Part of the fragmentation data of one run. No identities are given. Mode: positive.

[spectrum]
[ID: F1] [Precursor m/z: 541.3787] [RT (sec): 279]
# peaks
184.073, 5 / 268.896, 4 / 270.184, 80 / 270.320, 5 / 271.186, 7 / 272.201, 100 /
273.206, 12 / 288.196, 7 / 298.210, 5 / 328.174, 4 / 400.283, 4 / 519.311, 4

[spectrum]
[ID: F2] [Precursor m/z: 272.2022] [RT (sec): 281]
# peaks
146.061, 1 / 158.059, 1 / 159.068, 28 / 160.071, 3 / 168.079, 1 / 172.075, 14 /
173.083, 3 / 184.076, 13 / 185.082, 9 / 186.088, 2 / 198.090, 1 / 200.105, 1 /
270.185, 17 / 272.202, 100

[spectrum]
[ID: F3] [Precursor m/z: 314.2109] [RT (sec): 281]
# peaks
158.061, 10 / 159.067, 30 / 162.057, 23 / 172.075, 25 / 175.061, 10 / 176.067, 24 /
184.074, 28 / 188.067, 13 / 196.078, 11 / 198.088, 8 / 202.086, 9 / 212.115, 8 /
296.202, 9 / 314.210, 100

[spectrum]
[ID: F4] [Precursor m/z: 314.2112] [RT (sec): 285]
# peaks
158.059, 34 / 159.068, 50 / 160.074, 10 / 162.053, 17 / 172.074, 19 / 175.065, 15 /
184.077, 28 / 185.082, 14 / 210.097, 11 / 212.106, 21 / 216.103, 9 / 296.202, 12 /
312.199, 9 / 314.210, 100

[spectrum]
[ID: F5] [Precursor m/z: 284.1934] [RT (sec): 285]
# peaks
130.065, 18 / 146.061, 45 / 147.067, 15 / 159.065, 29 / 172.077, 19 / 174.054, 18 /
175.064, 100 / 184.077, 36 / 185.085, 28 / 186.055, 71 / 188.068, 36 / 198.094, 17 /
200.070, 20 / 202.086, 21

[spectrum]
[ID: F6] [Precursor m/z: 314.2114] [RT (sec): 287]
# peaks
158.059, 10 / 159.069, 33 / 162.058, 12 / 172.075, 22 / 174.057, 10 / 175.062, 19 /
176.071, 8 / 184.076, 19 / 185.077, 9 / 197.086, 7 / 198.089, 15 / 216.091, 7 /
296.195, 12 / 314.212, 100

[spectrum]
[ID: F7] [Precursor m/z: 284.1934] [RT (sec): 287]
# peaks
132.076, 9 / 146.058, 37 / 147.069, 35 / 154.059, 12 / 158.060, 18 / 159.067, 28 /
174.053, 35 / 175.063, 100 / 176.071, 12 / 184.075, 32 / 186.056, 59 / 188.074, 48 /
198.093, 11 / 200.072, 15

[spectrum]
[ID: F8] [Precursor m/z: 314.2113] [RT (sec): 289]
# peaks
158.060, 14 / 159.068, 56 / 160.071, 11 / 172.075, 30 / 174.051, 9 / 175.061, 20 /
183.072, 8 / 184.074, 38 / 188.075, 9 / 196.075, 9 / 198.089, 8 / 202.083, 11 /
312.198, 8 / 314.210, 100

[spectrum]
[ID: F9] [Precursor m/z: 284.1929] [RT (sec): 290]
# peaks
146.064, 21 / 158.060, 10 / 159.070, 8 / 162.048, 7 / 173.078, 7 / 174.051, 16 /
175.063, 66 / 184.077, 19 / 186.053, 100 / 188.074, 27 / 199.064, 8 / 200.071, 13 /
201.078, 13 / 216.100, 8

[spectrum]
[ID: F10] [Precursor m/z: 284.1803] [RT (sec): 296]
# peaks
132.043, 6 / 144.083, 7 / 146.061, 9 / 147.065, 8 / 159.068, 9 / 172.072, 11 /
174.053, 14 / 175.062, 40 / 184.077, 14 / 186.054, 100 / 187.053, 6 / 188.067, 21 /
200.067, 28 / 202.091, 10

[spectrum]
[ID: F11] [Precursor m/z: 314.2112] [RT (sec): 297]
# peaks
158.056, 16 / 159.066, 43 / 172.074, 21 / 174.054, 11 / 175.063, 39 / 183.072, 18 /
184.073, 17 / 188.073, 23 / 198.091, 11 / 201.078, 7 / 216.104, 8 / 245.104, 15 /
312.222, 16 / 314.211, 100

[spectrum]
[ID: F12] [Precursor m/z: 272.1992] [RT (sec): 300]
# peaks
140.978, 7 / 158.056, 6 / 159.066, 18 / 169.076, 8 / 172.073, 7 / 175.067, 8 /
176.067, 6 / 184.075, 17 / 185.080, 7 / 186.074, 6 / 187.059, 7 / 236.117, 6 /
270.186, 29 / 272.199, 100

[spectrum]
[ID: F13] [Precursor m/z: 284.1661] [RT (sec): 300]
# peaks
146.059, 16 / 147.062, 12 / 158.056, 10 / 174.053, 12 / 175.062, 30 / 176.076, 6 /
186.055, 100 / 187.056, 11 / 188.069, 17 / 199.059, 7 / 200.068, 9 / 202.084, 17 /
212.075, 5 / 214.080, 5

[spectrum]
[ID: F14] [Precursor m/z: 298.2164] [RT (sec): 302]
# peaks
158.053, 4 / 159.066, 38 / 168.080, 11 / 172.075, 37 / 175.068, 4 / 177.041, 4 /
183.071, 5 / 184.075, 45 / 185.081, 16 / 186.089, 10 / 210.083, 4 / 212.089, 6 /
296.203, 11 / 298.216, 100

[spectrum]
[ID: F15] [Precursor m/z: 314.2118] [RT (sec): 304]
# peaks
147.065, 9 / 159.067, 35 / 162.049, 12 / 172.077, 7 / 174.058, 7 / 175.060, 30 /
176.065, 14 / 184.071, 12 / 188.070, 18 / 189.077, 7 / 198.091, 17 / 199.096, 6 /
312.234, 10 / 314.210, 100

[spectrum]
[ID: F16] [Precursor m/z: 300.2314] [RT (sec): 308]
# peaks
156.080, 2 / 159.068, 25 / 160.074, 6 / 166.084, 2 / 168.085, 3 / 172.074, 22 /
173.079, 7 / 174.090, 2 / 184.074, 15 / 185.082, 8 / 186.087, 5 / 198.091, 4 /
298.217, 49 / 300.231, 100

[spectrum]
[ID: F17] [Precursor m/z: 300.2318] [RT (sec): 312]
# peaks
159.067, 27 / 160.072, 2 / 161.065, 1 / 168.081, 2 / 172.075, 17 / 173.080, 4 /
174.083, 2 / 175.062, 1 / 184.076, 16 / 185.083, 8 / 186.090, 4 / 198.086, 3 /
298.216, 44 / 300.232, 100

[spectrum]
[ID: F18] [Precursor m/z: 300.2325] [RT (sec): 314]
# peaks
146.056, 1 / 158.070, 1 / 159.069, 28 / 160.069, 4 / 168.083, 5 / 172.074, 17 /
173.087, 4 / 184.075, 19 / 185.082, 6 / 186.089, 4 / 187.096, 2 / 198.091, 2 /
298.217, 41 / 300.232, 100

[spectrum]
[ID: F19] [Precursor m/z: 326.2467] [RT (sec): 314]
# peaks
128.052, 4 / 146.028, 9 / 159.065, 18 / 172.074, 37 / 173.085, 8 / 177.003, 4 /
181.041, 4 / 184.073, 12 / 190.032, 10 / 198.091, 11 / 199.093, 7 / 241.139, 4 /
324.231, 34 / 326.247, 100

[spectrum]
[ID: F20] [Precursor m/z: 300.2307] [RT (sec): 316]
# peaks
143.075, 4 / 146.054, 4 / 149.115, 5 / 159.068, 39 / 160.073, 5 / 168.082, 9 /
172.073, 30 / 174.969, 5 / 175.054, 8 / 176.075, 6 / 184.076, 20 / 202.082, 8 /
298.215, 50 / 300.233, 100

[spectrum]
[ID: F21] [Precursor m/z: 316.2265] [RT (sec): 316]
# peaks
107.051, 8 / 146.061, 12 / 159.069, 29 / 160.068, 12 / 162.055, 15 / 172.064, 8 /
175.067, 12 / 188.065, 26 / 189.075, 13 / 193.034, 7 / 200.103, 10 / 261.063, 10 /
314.210, 65 / 316.223, 100

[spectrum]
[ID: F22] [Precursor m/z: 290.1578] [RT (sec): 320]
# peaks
71.952, 7 / 112.994, 6 / 116.985, 7 / 146.056, 6 / 147.069, 10 / 159.067, 7 /
175.061, 38 / 176.069, 10 / 186.050, 6 / 188.063, 11 / 202.083, 10 / 245.104, 7 /
287.186, 20 / 288.196, 100

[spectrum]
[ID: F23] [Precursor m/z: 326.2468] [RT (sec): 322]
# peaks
145.053, 4 / 146.031, 5 / 159.068, 15 / 160.070, 7 / 161.080, 3 / 172.073, 41 /
173.076, 9 / 182.098, 4 / 184.073, 15 / 198.095, 14 / 199.099, 5 / 289.133, 4 /
324.230, 32 / 326.247, 100

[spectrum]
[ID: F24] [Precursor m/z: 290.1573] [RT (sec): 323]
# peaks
120.045, 9 / 149.013, 10 / 153.024, 10 / 163.071, 10 / 175.063, 38 / 176.067, 20 /
188.063, 12 / 189.052, 9 / 203.095, 9 / 209.009, 9 / 246.103, 9 / 267.133, 10 /
270.173, 9 / 288.196, 100

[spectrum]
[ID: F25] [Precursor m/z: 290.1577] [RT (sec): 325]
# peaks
147.067, 7 / 159.067, 20 / 160.071, 6 / 163.063, 6 / 175.063, 19 / 186.093, 8 /
188.067, 10 / 189.078, 5 / 199.049, 6 / 209.083, 6 / 227.096, 9 / 245.104, 10 /
263.116, 12 / 288.192, 100

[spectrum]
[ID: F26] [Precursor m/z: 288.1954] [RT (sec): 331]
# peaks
111.118, 9 / 144.083, 12 / 146.054, 8 / 147.072, 7 / 159.067, 15 / 175.064, 35 /
176.067, 12 / 186.057, 71 / 188.063, 18 / 198.088, 16 / 232.973, 10 / 254.157, 7 /
286.177, 34 / 288.191, 100

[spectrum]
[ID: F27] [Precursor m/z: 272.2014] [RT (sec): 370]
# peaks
158.056, 11 / 159.068, 18 / 168.082, 7 / 172.083, 29 / 173.073, 6 / 175.067, 11 /
184.075, 30 / 185.086, 11 / 212.107, 9 / 258.191, 8 / 270.182, 41 / 272.201, 100

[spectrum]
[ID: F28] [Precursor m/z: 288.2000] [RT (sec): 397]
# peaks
104.045, 9 / 133.048, 12 / 147.067, 14 / 162.055, 22 / 175.065, 21 / 186.054, 21 /
188.072, 29 / 189.078, 8 / 198.086, 8 / 202.082, 8 / 258.166, 8 / 272.195, 30 /
286.180, 29 / 288.196, 100

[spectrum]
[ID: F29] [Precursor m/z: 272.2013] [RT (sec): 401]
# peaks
159.064, 33 / 172.081, 11 / 175.059, 11 / 184.073, 27 / 185.077, 25 / 186.087, 8 /
187.094, 5 / 201.078, 5 / 270.185, 45 / 272.198, 100

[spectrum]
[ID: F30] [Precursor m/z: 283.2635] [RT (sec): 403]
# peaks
79.056, 19 / 81.063, 9 / 85.101, 11 / 93.070, 20 / 95.086, 8 / 105.068, 9 /
120.052, 22 / 177.151, 10 / 183.066, 12 / 186.057, 21 / 196.075, 9 / 226.097, 100 /
227.102, 15 / 266.134, 13

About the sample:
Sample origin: Pseudomonas aeruginosa
MS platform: microTOF LC
Genotype: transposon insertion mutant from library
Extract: ethyl acetate/methanol
Strain: PA14
Project: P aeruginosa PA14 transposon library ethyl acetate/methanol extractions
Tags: proteomics
